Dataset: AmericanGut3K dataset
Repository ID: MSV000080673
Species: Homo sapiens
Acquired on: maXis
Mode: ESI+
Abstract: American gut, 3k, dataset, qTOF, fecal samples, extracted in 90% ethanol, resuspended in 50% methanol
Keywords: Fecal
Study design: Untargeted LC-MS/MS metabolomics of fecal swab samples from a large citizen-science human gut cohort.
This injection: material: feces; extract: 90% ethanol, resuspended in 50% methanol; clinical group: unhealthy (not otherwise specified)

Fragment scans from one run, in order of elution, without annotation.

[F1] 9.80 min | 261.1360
(164.0706,0.06)
(166.1220,0.06)
(227.1286,0.07)
(230.1353,0.05)
(258.2663,0.09)
(261.1326,1.00)

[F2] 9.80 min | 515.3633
(175.1323,1.00)
(191.0999,0.58)
(198.0154,0.41)
(227.2062,0.46)
(228.2327,0.41)
(229.2013,0.39)
(256.2776,0.68)
(259.2204,0.47)
(260.2141,0.42)
(361.1991,0.39)
(369.2263,0.39)
(402.9924,0.51)
(468.3195,0.51)
(513.4594,0.47)

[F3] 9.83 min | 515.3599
(84.0790,1.00)
(167.0793,0.59)
(283.2658,0.73)
(285.2686,0.59)
(305.2727,0.81)
(328.3164,0.59)
(337.2806,0.68)
(362.0830,0.65)
(415.8078,0.57)
(427.2678,0.54)
(457.3135,0.49)
(474.2248,0.46)
(485.3566,0.51)
(511.0809,0.59)

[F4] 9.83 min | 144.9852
(121.9673,1.00)
(122.9722,0.13)
(131.9619,0.25)
(132.9666,0.10)
(133.9638,0.07)
(144.9826,0.18)

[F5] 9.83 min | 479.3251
(98.9127,0.08)
(98.9854,0.54)
(111.1141,0.07)
(116.9998,0.08)
(186.1250,0.07)
(217.0895,0.06)
(243.1753,0.08)
(267.1728,0.16)
(309.1699,0.09)
(360.2209,0.06)
(431.3517,0.08)
(436.3625,0.07)
(439.3577,0.07)
(479.3254,1.00)

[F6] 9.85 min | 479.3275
(98.9852,1.00)
(109.1012,0.09)
(115.0753,0.07)
(116.9948,0.16)
(119.0047,0.09)
(124.9368,0.07)
(161.1307,0.06)
(177.1278,0.07)
(183.1189,0.06)
(267.1723,0.06)
(311.8122,0.09)
(435.3626,0.13)
(476.4073,0.07)
(479.3267,0.88)

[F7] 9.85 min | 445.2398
(178.1657,0.06)
(226.1217,0.07)
(253.1425,0.06)
(279.9720,0.05)
(341.0361,0.05)
(342.1969,0.04)
(353.2276,0.04)
(355.2350,0.04)
(361.0254,0.03)
(370.2336,0.03)
(384.3445,0.04)
(399.2380,0.12)
(443.3249,0.24)
(445.2421,1.00)

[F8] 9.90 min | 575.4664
(81.0332,0.09)
(97.0634,0.08)
(117.0938,0.06)
(319.7492,0.08)
(343.9754,0.06)
(371.2365,0.07)
(485.2846,0.06)
(502.5927,0.07)
(509.3356,0.06)
(573.1489,0.08)
(573.3591,0.45)
(573.4186,0.19)
(573.4877,0.07)
(575.4646,1.00)

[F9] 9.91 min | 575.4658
(99.0811,0.07)
(101.0708,0.10)
(122.1084,0.08)
(133.0803,0.10)
(185.1581,0.07)
(213.1617,0.08)
(226.8769,0.08)
(235.1700,0.12)
(411.2765,0.09)
(497.8455,0.08)
(511.0013,0.08)
(573.3549,0.43)
(573.3961,0.08)
(575.4651,1.00)

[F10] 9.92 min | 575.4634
(124.0838,0.06)
(167.0761,0.08)
(186.1213,0.07)
(251.0714,0.07)
(255.2562,0.08)
(299.2627,0.07)
(387.3380,0.08)
(469.3176,0.08)
(558.5361,0.06)
(572.4098,0.10)
(573.0167,0.10)
(573.3480,0.32)
(573.3925,0.13)
(575.4647,1.00)

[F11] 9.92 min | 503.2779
(241.0643,0.06)
(264.2674,0.07)
(270.1084,0.06)
(341.1967,0.05)
(344.1762,0.04)
(399.2220,0.07)
(412.2260,0.04)
(436.9575,0.04)
(457.2929,0.14)
(458.2794,0.09)
(500.2742,0.08)
(500.3575,0.05)
(501.3355,0.13)
(503.2806,1.00)

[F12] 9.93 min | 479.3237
(98.9829,0.34)
(124.9423,0.04)
(200.2023,0.05)
(206.1226,0.07)
(220.1267,0.04)
(311.1410,0.09)
(312.1416,0.04)
(312.1853,0.05)
(445.3713,0.05)
(477.2713,0.10)
(477.4095,0.03)
(479.3226,1.00)

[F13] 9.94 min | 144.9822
(121.9672,1.00)
(122.0457,0.07)
(122.9608,0.06)
(123.9633,0.12)
(131.9633,0.49)
(144.9818,0.73)

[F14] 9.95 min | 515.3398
(85.0641,0.59)
(124.0883,0.71)
(173.0188,0.66)
(213.1875,0.68)
(256.2661,0.56)
(311.2738,0.61)
(467.5175,0.63)
(469.3026,0.63)
(474.9825,0.68)
(477.4053,0.63)
(495.3763,0.59)
(512.5212,1.00)
(513.3435,0.63)
(513.4987,1.00)

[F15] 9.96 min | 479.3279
(87.0455,0.06)
(98.9841,0.46)
(124.9406,0.12)
(140.0695,0.05)
(227.0724,0.05)
(267.1713,0.12)
(311.1385,0.17)
(324.3347,0.07)
(435.3654,0.07)
(436.3535,0.05)
(438.9676,0.05)
(477.0371,0.05)
(477.4267,0.06)
(479.3264,1.00)

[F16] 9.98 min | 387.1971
(159.1167,0.04)
(225.1444,0.04)
(283.1493,0.04)
(317.0015,0.03)
(318.9712,0.04)
(331.1402,0.05)
(341.2009,0.07)
(342.1959,0.04)
(343.2026,0.03)
(343.3199,0.06)
(385.2466,0.14)
(385.2991,0.09)
(387.1992,1.00)

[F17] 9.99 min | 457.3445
(132.1044,0.09)
(215.7525,0.09)
(221.1860,0.10)
(289.1584,0.14)
(395.1717,0.07)
(411.2705,0.08)
(411.3621,0.06)
(412.2839,0.09)
(417.2076,0.05)
(419.0963,0.08)
(436.0146,0.06)
(454.3495,0.09)
(455.3857,0.13)
(457.3441,1.00)

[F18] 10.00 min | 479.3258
(98.9836,0.35)
(124.9344,0.13)
(165.1313,0.08)
(167.0711,0.08)
(207.0995,0.07)
(268.1656,0.08)
(281.2013,0.06)
(283.1696,0.06)
(283.2550,0.07)
(311.3010,0.06)
(329.1530,0.09)
(363.3121,0.06)
(436.3864,0.07)
(479.3256,1.00)

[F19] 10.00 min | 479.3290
(98.9863,0.24)
(99.0766,0.05)
(124.9372,0.05)
(239.2336,0.08)
(267.1771,0.13)
(297.0868,0.05)
(312.1453,0.06)
(419.2362,0.07)
(432.2690,0.07)
(435.3719,0.07)
(437.3481,0.09)
(464.4612,0.06)
(465.3853,0.05)
(479.3224,1.00)

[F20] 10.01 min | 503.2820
(111.0397,0.05)
(116.0730,0.07)
(273.0661,0.05)
(334.3339,0.07)
(334.9674,0.06)
(357.1741,0.05)
(456.1231,0.05)
(457.2436,0.06)
(457.2889,0.13)
(458.2639,0.05)
(478.3549,0.12)
(501.2971,0.06)
(501.3465,0.09)
(503.2808,1.00)

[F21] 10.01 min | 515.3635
(135.1136,0.85)
(262.1500,0.55)
(264.2806,1.00)
(283.2623,0.85)
(291.1413,0.67)
(307.1206,0.65)
(394.7580,0.60)
(412.2827,0.67)
(457.3491,0.85)
(459.8123,0.57)
(469.3063,0.50)
(473.2923,0.55)
(513.3326,0.50)
(513.3654,0.75)

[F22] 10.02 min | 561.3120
(124.0865,0.15)
(203.0995,0.07)
(264.2670,0.06)
(265.2731,0.06)
(280.2758,0.07)
(282.2764,0.10)
(310.3107,0.12)
(458.2772,0.06)
(515.3281,0.07)
(544.5391,0.07)
(559.3006,0.07)
(559.3839,1.00)
(559.4599,0.13)
(559.5184,0.16)

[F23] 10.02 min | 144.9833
(121.9671,1.00)
(131.9616,0.27)
(144.9828,0.23)

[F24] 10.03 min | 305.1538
(183.0964,0.94)
(190.0310,0.72)
(229.0814,1.00)
(303.0250,0.91)
(303.1380,0.53)
(303.3038,0.53)
(303.3437,0.50)

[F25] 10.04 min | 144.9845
(121.9666,1.00)
(131.9618,0.35)
(144.9816,0.16)

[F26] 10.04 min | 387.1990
(148.0835,0.05)
(178.1664,0.04)
(259.1365,0.03)
(341.1936,0.28)
(385.1940,0.04)
(385.2570,0.17)
(385.3391,0.06)
(387.2029,1.00)

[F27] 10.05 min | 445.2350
(117.0901,0.10)
(175.0777,0.20)
(175.1160,0.16)
(216.0308,0.17)
(281.0815,0.12)
(281.2550,0.08)
(341.1571,0.16)
(391.2990,0.10)
(399.2361,0.29)
(400.2327,0.20)
(402.2305,0.12)
(441.1767,0.11)
(443.2033,0.30)
(443.2951,1.00)

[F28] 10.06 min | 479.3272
(98.9815,0.13)
(123.0410,0.07)
(124.9346,0.06)
(142.9507,0.07)
(220.1497,0.08)
(251.1768,0.06)
(283.0222,0.08)
(311.1412,0.10)
(352.9224,0.09)
(435.3566,0.06)
(458.1476,0.08)
(477.3022,0.06)
(477.4376,0.06)
(479.3239,1.00)

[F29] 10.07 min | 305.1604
(212.2324,0.09)
(295.9405,0.05)
(303.1481,0.08)
(305.1584,1.00)

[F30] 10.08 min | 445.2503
(146.9094,0.14)
(165.0555,0.13)
(341.2005,0.18)
(358.3093,0.14)
(375.2137,0.13)
(399.2321,0.51)
(400.2334,0.24)
(401.0637,0.13)
(443.0555,0.16)
(443.3080,1.00)

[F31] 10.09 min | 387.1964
(147.0052,0.04)
(208.1026,0.04)
(249.1348,0.04)
(304.9848,0.05)
(339.2131,0.04)
(339.3465,0.04)
(341.1964,0.15)
(342.1956,0.10)
(343.7356,0.06)
(385.2554,0.32)
(385.2945,0.12)
(387.1990,1.00)

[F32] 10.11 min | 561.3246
(80.9482,0.04)
(98.9838,0.05)
(124.0880,0.11)
(258.8780,0.09)
(310.3079,0.12)
(337.0315,0.04)
(353.2307,0.04)
(503.2881,0.05)
(515.3264,0.17)
(516.3231,0.06)
(558.4505,0.05)
(559.3827,0.89)
(559.5123,0.28)
(561.3237,1.00)

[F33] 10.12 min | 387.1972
(80.9457,0.04)
(115.9641,0.06)
(278.9943,0.05)
(284.1595,0.03)
(341.1985,0.11)
(348.2021,0.03)
(363.9660,0.04)
(385.2168,0.09)
(385.2534,0.16)
(385.2899,0.14)
(385.4189,0.03)
(385.6742,0.02)
(387.2005,1.00)

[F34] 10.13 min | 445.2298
(86.0975,0.10)
(107.9661,0.13)
(151.1520,0.09)
(161.0778,0.12)
(203.1325,0.16)
(249.1888,0.09)
(286.1440,0.16)
(287.2762,0.09)
(341.1931,0.10)
(399.2382,0.39)
(417.2610,0.09)
(442.3560,0.12)
(443.1240,0.10)
(443.3019,1.00)

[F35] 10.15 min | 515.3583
(124.1184,0.05)
(165.0566,0.08)
(249.1306,0.05)
(416.2189,0.05)
(427.2332,0.05)
(446.2633,0.07)
(469.3058,0.08)
(477.4255,0.05)
(512.4117,0.06)
(512.5098,0.11)
(513.2588,0.05)
(513.3790,0.05)
(513.4929,0.10)
(515.3527,1.00)

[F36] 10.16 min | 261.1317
(90.9815,0.07)
(138.1023,0.10)
(203.0205,0.05)
(261.1310,1.00)

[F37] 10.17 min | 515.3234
(180.1115,0.40)
(215.1689,0.55)
(256.2634,0.72)
(283.2647,0.47)
(317.2363,0.38)
(431.2769,0.45)
(447.7817,0.50)
(449.0037,0.40)
(469.3039,0.40)
(471.4138,0.52)
(487.3606,0.45)
(512.4261,0.40)
(513.3846,1.00)
(513.5186,0.88)

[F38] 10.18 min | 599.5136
(119.0881,0.21)
(175.1359,0.23)
(185.1138,0.23)
(189.1607,0.21)
(213.1054,0.20)
(275.2170,0.26)
(291.8703,0.28)
(312.3220,0.21)
(447.2458,0.23)
(570.6874,0.27)
(596.2948,0.24)
(596.4886,0.42)
(597.1625,0.20)
(599.5051,1.00)

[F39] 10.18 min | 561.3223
(166.0926,0.06)
(282.2826,0.09)
(398.8982,0.05)
(469.2402,0.05)
(469.3134,0.04)
(515.3175,0.16)
(516.3168,0.05)
(558.5321,0.04)
(559.3016,0.05)
(559.3830,1.00)
(559.5150,0.18)
(561.3254,0.91)

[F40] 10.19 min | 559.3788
(87.0420,0.04)
(111.1193,0.09)
(124.0386,0.06)
(124.0884,0.12)
(139.0748,0.07)
(227.1974,0.05)
(290.1745,0.04)
(348.3501,0.04)
(370.1049,0.05)
(420.9401,0.05)
(515.3228,0.29)
(516.3180,0.04)
(557.7954,0.05)
(559.3842,1.00)

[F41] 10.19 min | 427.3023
(77.0087,0.09)
(171.9310,0.09)
(215.1372,0.06)
(234.1432,0.05)
(272.9720,0.08)
(301.1724,0.06)
(336.3173,0.07)
(425.2797,0.06)
(425.3489,0.08)
(427.3046,1.00)

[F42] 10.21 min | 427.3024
(134.9327,0.09)
(165.0924,0.06)
(282.2914,0.04)
(313.2060,0.06)
(386.1782,0.04)
(425.0671,0.05)
(425.1961,0.06)
(425.2748,0.04)
(427.3033,1.00)

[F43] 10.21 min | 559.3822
(124.0897,0.13)
(125.0971,0.05)
(127.0738,0.04)
(196.0929,0.04)
(211.0082,0.04)
(411.2315,0.04)
(457.2783,0.05)
(515.3259,0.07)
(516.3206,0.04)
(553.3463,0.04)
(556.3608,0.11)
(557.3715,0.04)
(557.4137,0.07)
(559.3787,1.00)

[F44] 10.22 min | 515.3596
(177.1209,0.06)
(191.0844,0.06)
(284.2729,0.05)
(385.2367,0.04)
(441.4280,0.08)
(449.1560,0.05)
(457.3360,0.05)
(479.3204,0.06)
(512.5178,0.12)
(513.0143,0.05)
(513.3811,0.07)
(513.4482,0.07)
(513.4994,0.04)
(515.3574,1.00)

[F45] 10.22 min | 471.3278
(87.0565,0.04)
(127.1469,0.03)
(147.1138,0.04)
(177.1646,0.03)
(198.1392,0.03)
(242.0407,0.03)
(243.1189,0.03)
(283.1771,0.03)
(429.2898,0.05)
(435.2567,0.03)
(451.4310,0.04)
(468.2727,0.06)
(469.2684,0.04)
(471.3315,1.00)

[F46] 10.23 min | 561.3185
(81.0326,0.05)
(85.0706,0.04)
(263.2336,0.04)
(357.1945,0.04)
(515.3241,0.27)
(516.3260,0.05)
(521.3392,0.05)
(559.3840,1.00)
(559.5115,0.17)

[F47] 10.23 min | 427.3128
(165.1512,0.92)
(207.0960,0.78)
(277.1540,0.87)
(327.3200,0.76)
(390.4691,0.54)
(424.3790,1.00)
(425.2707,0.49)
(425.3199,0.70)
(425.3915,0.57)

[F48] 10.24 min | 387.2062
(161.0887,0.16)
(177.1226,0.19)
(225.0418,0.14)
(283.1432,0.18)
(339.3322,0.11)
(385.1449,0.25)
(385.1783,0.19)
(385.2547,1.00)
(385.2994,0.33)

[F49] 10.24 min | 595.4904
(121.1022,0.07)
(133.0577,0.16)
(319.2049,0.09)
(326.2180,0.08)
(341.3154,0.08)
(411.1054,0.09)
(427.2624,0.07)
(431.3493,0.08)
(533.2871,0.10)
(550.9891,0.06)
(551.2883,0.07)
(555.3945,0.07)
(593.4768,1.00)
(595.4918,0.83)

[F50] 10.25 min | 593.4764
(145.0802,0.04)
(179.0680,0.04)
(235.1626,0.06)
(328.3458,0.04)
(355.1986,0.05)
(413.2632,0.05)
(445.3211,0.04)
(479.3390,0.05)
(537.7315,0.06)
(545.2337,0.04)
(555.4435,0.04)
(591.0041,0.04)
(591.5361,0.06)
(593.4759,1.00)

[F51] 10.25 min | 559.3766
(124.0902,0.12)
(145.0781,0.05)
(145.0962,0.06)
(175.1618,0.05)
(204.1268,0.05)
(271.2868,0.05)
(399.2356,0.05)
(486.4474,0.06)
(496.3386,0.07)
(503.3220,0.05)
(515.3281,0.11)
(557.3307,0.13)
(557.3672,0.07)
(559.3810,1.00)

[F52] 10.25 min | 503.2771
(117.0945,0.05)
(162.9067,0.03)
(200.9504,0.03)
(222.9822,0.03)
(370.1113,0.04)
(373.2116,0.05)
(399.2302,0.03)
(436.9691,0.03)
(457.2274,0.03)
(457.2751,0.09)
(491.7065,0.03)
(501.2977,0.06)
(501.3461,0.13)
(503.2828,1.00)

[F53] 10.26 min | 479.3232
(98.9818,0.07)
(124.9392,0.13)
(131.0698,0.11)
(167.0740,0.05)
(289.0822,0.06)
(292.1571,0.04)
(311.1273,0.05)
(379.3817,0.15)
(421.2056,0.05)
(425.9684,0.04)
(477.4004,0.05)
(477.4271,0.07)
(479.3223,1.00)

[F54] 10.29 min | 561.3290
(165.0862,0.04)
(179.1423,0.04)
(281.2480,0.04)
(282.2909,0.05)
(290.1313,0.04)
(293.1783,0.04)
(301.2143,0.04)
(389.4602,0.05)
(515.3148,0.14)
(516.3187,0.06)
(553.6691,0.04)
(559.3821,0.80)
(559.5186,0.30)
(561.3255,1.00)

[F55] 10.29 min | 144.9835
(121.9680,1.00)
(131.9591,0.13)
(144.9826,0.26)

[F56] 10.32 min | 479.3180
(87.0455,0.06)
(98.9858,0.06)
(124.9361,0.04)
(219.1381,0.05)
(268.1798,0.05)
(311.0668,0.07)
(354.1549,0.04)
(435.3355,0.06)
(438.9973,0.03)
(477.2894,0.08)
(477.4073,0.04)
(479.3237,1.00)

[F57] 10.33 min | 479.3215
(98.9844,0.20)
(124.9363,0.05)
(164.0709,0.04)
(179.1065,0.08)
(311.1375,0.05)
(357.2807,0.04)
(415.2170,0.04)
(432.3498,0.05)
(435.3604,0.06)
(441.3073,0.04)
(449.0524,0.05)
(476.1204,0.04)
(477.3104,0.04)
(479.3237,1.00)

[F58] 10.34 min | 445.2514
(225.1087,0.07)
(258.1161,0.13)
(281.0400,0.09)
(283.2145,0.10)
(361.2104,0.14)
(370.2354,0.08)
(387.2360,0.10)
(391.0825,0.08)
(399.2390,0.14)
(416.5063,0.11)
(443.2302,0.08)
(443.2560,0.10)
(443.2952,0.76)
(443.3309,1.00)

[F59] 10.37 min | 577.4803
(158.9609,0.09)
(205.1553,0.10)
(215.1639,0.09)
(228.0085,0.10)
(275.1592,0.10)
(281.1758,0.11)
(291.0536,0.14)
(331.1737,0.10)
(507.0192,0.09)
(557.8915,0.09)
(571.9844,0.09)
(574.3705,0.14)
(575.3799,0.68)
(577.4816,1.00)

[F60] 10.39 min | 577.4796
(95.0861,0.12)
(141.1160,0.13)
(228.1170,0.05)
(237.9984,0.12)
(331.2546,0.07)
(429.1891,0.09)
(479.3346,0.10)
(509.0118,0.10)
(511.0085,0.10)
(533.3206,0.07)
(559.2063,0.07)
(574.3833,0.18)
(575.3767,0.41)
(577.4763,1.00)

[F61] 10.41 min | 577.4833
(87.0425,0.19)
(186.1331,0.13)
(227.1277,0.12)
(255.2328,0.08)
(333.0074,0.10)
(437.1938,0.15)
(472.3143,0.17)
(505.2016,0.09)
(538.9996,0.10)
(574.3486,0.14)
(574.3963,0.10)
(575.3647,0.59)
(575.4194,0.35)
(577.4828,1.00)

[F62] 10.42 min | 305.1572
(145.1213,0.05)
(170.0316,0.06)
(259.2378,0.07)
(287.1195,0.07)
(303.1396,0.11)
(303.3143,0.07)
(305.1579,1.00)

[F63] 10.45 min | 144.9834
(121.9676,1.00)
(131.9622,0.33)
(144.9812,0.15)

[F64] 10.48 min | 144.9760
(121.9663,1.00)
(123.9646,0.05)
(131.9630,0.44)

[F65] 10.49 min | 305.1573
(90.9776,0.06)
(113.1300,0.07)
(197.0223,0.05)
(303.1013,0.10)
(303.1364,0.06)
(305.1581,1.00)

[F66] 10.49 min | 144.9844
(121.9667,1.00)
(131.9629,0.21)
(144.9820,0.20)

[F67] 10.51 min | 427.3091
(90.9801,0.04)
(112.0754,0.05)
(165.0938,0.05)
(201.1309,0.06)
(207.1288,0.10)
(226.9447,0.04)
(358.9570,0.05)
(423.4433,0.04)
(425.3251,0.04)
(427.3043,1.00)
